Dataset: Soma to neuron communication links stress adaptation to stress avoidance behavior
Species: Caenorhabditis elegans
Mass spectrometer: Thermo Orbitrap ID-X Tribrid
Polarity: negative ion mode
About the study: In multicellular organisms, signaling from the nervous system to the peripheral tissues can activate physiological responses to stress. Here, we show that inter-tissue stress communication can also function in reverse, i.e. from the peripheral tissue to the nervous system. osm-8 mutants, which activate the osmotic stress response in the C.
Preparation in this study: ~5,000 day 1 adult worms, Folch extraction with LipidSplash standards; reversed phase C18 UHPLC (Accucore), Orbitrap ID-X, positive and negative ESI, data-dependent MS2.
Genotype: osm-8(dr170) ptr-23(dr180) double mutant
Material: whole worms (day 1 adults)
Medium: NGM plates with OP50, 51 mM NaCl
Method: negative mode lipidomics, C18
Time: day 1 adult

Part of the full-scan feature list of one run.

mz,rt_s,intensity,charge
467.1824,50,5.4e4,-
639.4449,50,5.1e4,-
256.1916,52,2.2e5,-
283.1550,52,2.1e5,-
269.1393,52,1.9e5,-
345.1914,52,1.5e5,-
424.1755,52,1.4e5,-
339.1446,52,1.3e5,-
288.1967,52,1.2e5,-
297.1706,52,1.2e5,-
340.1875,52,1.1e5,-
257.0343,52,9.9e4,-
302.0225,52,9.1e4,-
608.3660,52,8.9e4,-
295.1550,52,8.3e4,-
259.0872,52,6.8e4,-
335.1709,52,4.8e4,-
337.1654,52,4.5e4,-
381.0292,52,4.5e4,-
281.1393,53,2.1e5,-
267.1599,53,1.4e5,-
251.1287,53,1.4e5,-
420.1660,53,1.3e5,-
265.1440,53,1.2e5,-
329.1967,53,1.1e5,-
422.2308,53,7.4e4,-
301.1444,53,4.7e4,-
381.2278,53,4.6e4,-
391.2334,53,4.5e4,-
826.5425,55,1.6e5,1
257.1755,55,1.4e5,-
401.1122,55,1.2e5,-
349.0540,55,1.1e5,-
349.2014,55,1.0e5,-
457.1386,55,1.0e5,-
383.2069,55,8.1e4,-
471.1539,55,6.9e4,-
285.0287,55,6.4e4,-
317.0005,55,6.4e4,-
301.0055,55,6.0e4,-
284.9742,55,5.5e4,-
311.0806,56,3.0e5,-
347.0571,56,2.7e5,-
287.1498,56,1.6e5,-
269.1756,56,1.6e5,-
374.0761,56,1.5e5,-
325.1655,56,1.4e5,-
371.1016,56,1.0e5,-
485.1331,56,9.0e4,-
365.1965,56,8.5e4,-
506.2518,56,8.1e4,-
250.1562,56,8.0e4,-
321.1704,56,6.1e4,-
323.2225,56,6.1e4,-
295.0731,56,5.9e4,-
309.1705,58,3.7e5,1
362.1718,58,1.9e5,-
299.0813,58,1.6e5,-
351.2172,58,1.1e5,-
439.9988,58,8.3e4,-
347.1858,58,8.1e4,-
375.2389,58,6.7e4,-
314.1004,58,6.1e4,-
315.0927,58,6.0e4,-
501.2339,58,4.5e4,-
465.2347,59,2.9e5,1
396.2152,59,1.5e5,-
359.2434,59,1.0e5,-
367.2486,59,6.5e4,-
274.1012,59,6.0e4,-
289.0927,59,5.2e4,-
282.2073,59,4.6e4,-
418.2158,59,4.4e4,-
297.0470,61,1.4e5,-
317.1392,62,3.3e5,-
285.0656,62,1.4e5,-
385.0626,62,1.3e5,-
323.1861,62,1.1e5,-
529.2651,62,6.2e4,-
487.2181,62,5.1e4,-
418.1983,64,1.4e5,-
543.2231,64,1.3e5,-
251.1650,64,1.1e5,-
263.0646,64,1.0e5,-
279.1600,64,9.5e4,-
371.2434,64,9.4e4,-
273.1494,64,6.4e4,-
454.0509,64,5.8e4,-
297.1064,65,2.9e5,-
437.2396,65,2.7e5,-
313.2019,65,1.9e5,-
534.2273,65,1.4e5,-
383.2799,65,1.3e5,-
369.2277,65,1.0e5,-
273.1706,65,1.0e5,-
367.2120,65,9.7e4,-
353.2329,65,9.4e4,-
393.2125,65,8.3e4,-
403.1605,65,8.0e4,-
420.2500,65,7.9e4,-
543.2446,65,7.1e4,-
383.1707,65,7.1e4,-
395.2433,65,7.0e4,-
455.2283,65,6.9e4,-
431.2646,65,6.1e4,-
357.0133,65,6.0e4,-
376.1874,67,3.4e5,-
445.0658,67,3.0e5,1
327.1811,67,1.9e5,-
339.0740,67,1.9e5,-
311.1861,67,1.6e5,-
446.2305,67,1.5e5,-
508.2670,67,1.4e5,-
361.1499,67,1.4e5,-
353.0908,67,1.3e5,-
490.2566,67,1.1e5,-
369.3005,67,1.0e5,-
349.1499,67,9.6e4,-
391.0190,67,9.4e4,-
410.2217,67,9.4e4,-
289.2019,67,9.3e4,-
369.0681,67,9.3e4,-
332.1430,67,9.2e4,-
403.2695,67,8.7e4,-
355.2122,67,8.7e4,-
357.2642,67,8.5e4,-
337.2381,67,7.7e4,-
441.2853,67,7.5e4,-
401.2903,67,7.2e4,-
485.2384,67,7.0e4,-
359.1859,67,6.8e4,-
494.2232,67,6.5e4,-
559.2758,67,6.2e4,-
455.2645,67,5.8e4,-
545.3324,67,5.1e4,-
328.1664,69,3.8e5,-
287.1862,69,3.4e5,-
371.1712,69,3.3e5,-
407.1916,69,2.9e5,-
403.1968,69,2.8e5,-
416.0214,69,2.5e5,-
285.2069,69,2.5e5,-
333.2069,69,2.5e5,-
313.2382,69,2.3e5,-
331.1760,69,2.2e5,-
329.2332,69,2.1e5,-
474.2621,69,1.9e5,-
427.0550,69,1.9e5,-
299.1862,69,1.8e5,-
453.2339,69,1.7e5,-
395.1917,69,1.6e5,-
429.2125,69,1.6e5,-
417.1761,69,1.4e5,-
253.1807,69,1.4e5,-
333.1919,69,1.3e5,-
275.1651,69,1.3e5,-
429.1913,69,1.3e5,-
317.9765,69,1.3e5,-
417.2489,69,1.2e5,-
250.1527,69,1.2e5,-
355.2850,69,1.1e5,-
859.3376,69,1.1e5,-
413.2902,69,1.1e5,-
281.1756,69,1.0e5,-
469.2284,69,9.4e4,-
555.2650,69,9.2e4,-
427.2699,69,8.9e4,-
533.2598,69,8.7e4,-
507.2444,69,7.8e4,-
318.1637,69,7.6e4,-
471.3325,69,7.4e4,-
483.2232,69,6.7e4,-
429.1761,69,6.7e4,-
415.1604,69,6.6e4,-
301.2171,69,5.2e4,-
489.2126,70,4.0e5,1
472.2466,70,3.2e5,-
311.2225,70,2.7e5,1
325.2381,70,2.4e5,-
435.2230,70,2.3e5,1
463.2181,70,1.7e5,-
481.2283,70,1.7e5,-
297.2069,70,1.6e5,-
347.2070,70,1.6e5,-
385.2226,70,1.5e5,-
363.1656,70,1.4e5,-
299.0058,70,1.4e5,-
413.2177,70,1.4e5,-
385.2590,70,1.4e5,-
277.1807,70,1.3e5,-
413.1815,70,1.3e5,-
425.3268,70,1.3e5,-
503.2493,70,1.2e5,-
539.2705,70,1.2e5,-
377.2176,70,1.2e5,-
415.2695,70,1.2e5,-
265.1807,70,1.1e5,-
443.3011,70,1.1e5,-
289.1807,70,1.1e5,-
397.2225,70,1.1e5,-
325.1840,70,1.1e5,-
441.3218,70,1.1e5,-
461.2753,70,1.0e5,-
435.2596,70,1.0e5,-
383.2436,70,9.9e4,-
509.2599,70,9.7e4,-
318.1476,70,9.4e4,-
523.2753,70,9.4e4,-
272.1219,70,9.1e4,-
413.2540,70,9.1e4,-
447.2595,70,8.8e4,-
525.2550,70,8.7e4,-
355.2484,70,8.4e4,-
515.2853,70,8.4e4,-
373.0085,70,8.2e4,-
353.1965,70,8.0e4,-
485.2756,70,8.0e4,-
479.2493,70,8.0e4,-
411.3111,70,7.5e4,-
429.2854,70,7.5e4,-
471.2594,70,7.5e4,-
470.1870,70,7.4e4,-
455.3007,70,7.2e4,-
419.2648,70,7.1e4,-
353.1602,70,7.1e4,-
423.0725,70,7.0e4,-
399.1655,70,7.0e4,-
307.1913,70,6.7e4,-
551.3068,70,6.6e4,-
591.3018,70,6.4e4,-
605.3181,70,6.0e4,-
730.3562,70,5.8e4,-
346.1584,70,5.7e4,-
371.1342,70,5.7e4,-
341.1234,70,5.7e4,-
427.2334,72,3.7e5,1
293.0864,72,3.6e5,-
450.2619,72,3.1e5,-
535.2329,72,2.9e5,1
660.3147,72,2.8e5,1
459.2233,72,2.3e5,-
492.2730,72,2.3e5,-
283.1913,72,2.0e5,-
335.2225,72,2.0e5,-
263.1650,72,1.8e5,-
309.2069,72,1.8e5,-
379.1969,72,1.6e5,-
505.2650,72,1.6e5,-
433.2439,72,1.5e5,-
321.1552,72,1.5e5,-
449.2388,72,1.5e5,-
285.1705,72,1.5e5,-
317.1966,72,1.5e5,-
503.2860,72,1.5e5,-
421.2074,72,1.5e5,-
371.2797,72,1.4e5,-
510.2833,72,1.3e5,-
543.2592,72,1.3e5,-
373.2228,72,1.3e5,-
311.1685,72,1.3e5,-
369.2642,72,1.3e5,-
493.2284,72,1.2e5,-
474.2854,72,1.2e5,-
476.1917,72,1.2e5,-
574.2762,72,1.1e5,-
399.2746,72,1.1e5,-
321.1705,72,1.1e5,-
669.4370,72,1.1e5,-
413.3265,72,1.1e5,-
374.1897,72,1.1e5,-
401.2538,72,1.1e5,-
256.1996,72,1.1e5,-
487.2542,72,1.0e5,-
295.1912,72,1.0e5,-
563.3069,72,9.9e4,-
533.2962,72,9.8e4,-
325.1289,72,9.5e4,-
341.2692,72,9.5e4,-
427.1970,72,9.4e4,-
519.2445,72,9.2e4,-
367.2485,72,9.0e4,-
577.2861,72,8.8e4,-
501.2698,72,8.7e4,-
545.2966,72,8.2e4,-
498.2185,72,8.0e4,-
505.2290,72,7.4e4,-
577.3232,72,7.2e4,-
457.2804,72,7.1e4,-
335.1709,72,6.4e4,-
329.1603,73,3.6e5,1
433.2073,73,3.3e5,-
391.1968,73,3.0e5,-
287.1134,73,2.9e5,1
419.1919,73,2.3e5,-
291.0907,73,2.1e5,-
309.1013,73,2.0e5,-
343.2121,73,1.9e5,-
327.2175,73,1.6e5,-
301.2019,73,1.6e5,-
405.2125,73,1.6e5,-
357.2278,73,1.5e5,-
345.2278,73,1.4e5,-
510.9890,73,1.4e5,-
507.2149,73,1.3e5,-
355.1675,73,1.2e5,-
507.2809,73,1.1e5,-
443.2645,73,1.1e5,-
277.1292,73,1.1e5,-
369.1914,73,1.1e5,-
463.2548,73,1.1e5,-
339.2536,73,1.1e5,-
299.2590,73,1.1e5,-
521.2599,73,1.1e5,-
451.2181,73,1.0e5,-
271.2276,73,9.9e4,-
531.2808,73,9.8e4,-
669.1629,73,9.8e4,-
323.2225,73,9.7e4,-
471.2230,73,9.2e4,-
397.2591,73,9.0e4,-
311.2589,73,8.9e4,-
487.2910,73,8.8e4,-
287.2226,73,8.7e4,-
565.2860,73,8.7e4,-
561.2911,73,8.6e4,-
492.9778,73,8.5e4,-
331.1913,73,8.3e4,-
447.1864,73,8.2e4,-
305.1240,73,8.2e4,-
315.2173,73,8.1e4,-
450.1976,73,7.7e4,-
551.2707,73,7.1e4,-
346.2594,73,7.1e4,-
385.2953,73,6.3e4,-
339.2173,73,6.2e4,-
371.0472,75,3.3e5,1
451.0220,75,1.5e5,-
559.2306,75,1.0e5,-
454.1925,75,6.3e4,-
531.2356,76,2.3e5,-
325.1476,76,1.1e5,-
636.3148,76,1.0e5,-
355.1395,76,7.4e4,-
499.1710,78,1.4e5,-
514.0175,78,5.1e4,-
294.1236,79,1.9e5,-
612.3145,79,1.7e5,-
421.0758,79,1.2e5,-
385.1782,79,1.1e5,-
413.1964,81,2.5e5,1
448.0948,81,2.3e5,1
447.0631,81,1.8e5,-
279.1088,81,1.4e5,-
545.1730,81,5.6e4,-
316.9786,81,4.8e4,-
498.2621,82,3.1e5,1
424.2466,82,2.0e5,1
267.1963,82,1.3e5,-
368.0921,82,1.3e5,-
487.2087,85,4.8e4,-
474.2621,87,4.0e5,1
499.0919,87,1.1e5,-
360.0459,87,1.0e5,-
531.1571,87,8.3e4,-
487.2330,87,5.2e4,-
361.0439,88,8.3e4,-
301.0230,88,7.4e4,-
467.3373,88,4.3e4,-
467.2430,90,1.6e5,1
547.0766,90,8.6e4,-
574.3147,91,1.3e5,1
772.4031,93,4.4e4,-
494.2882,93,4.3e4,-
315.1963,96,4.0e5,1
313.0783,96,2.5e5,-
379.1431,96,2.0e5,1
442.1385,96,1.7e5,1
415.1196,96,1.2e5,-
439.1643,96,1.0e5,-
525.2009,96,9.7e4,-
297.0469,96,8.6e4,-
493.1357,96,8.1e4,-
314.0772,96,5.7e4,-
553.1954,96,5.0e4,-
271.2065,96,4.4e4,-
394.9403,96,4.3e4,-
362.1316,98,9.4e4,-
438.2621,98,6.1e4,-
385.0627,99,5.8e4,-
550.3144,99,5.1e4,-
326.2334,99,4.8e4,-
463.1654,101,8.6e4,-
654.3405,101,5.0e4,-
754.3927,102,1.3e5,1
602.3080,102,8.9e4,-
350.2332,102,7.9e4,-
311.1684,104,1.1e5,-
583.1865,104,7.3e4,-
508.0615,104,5.5e4,-
445.0659,105,1.8e5,1
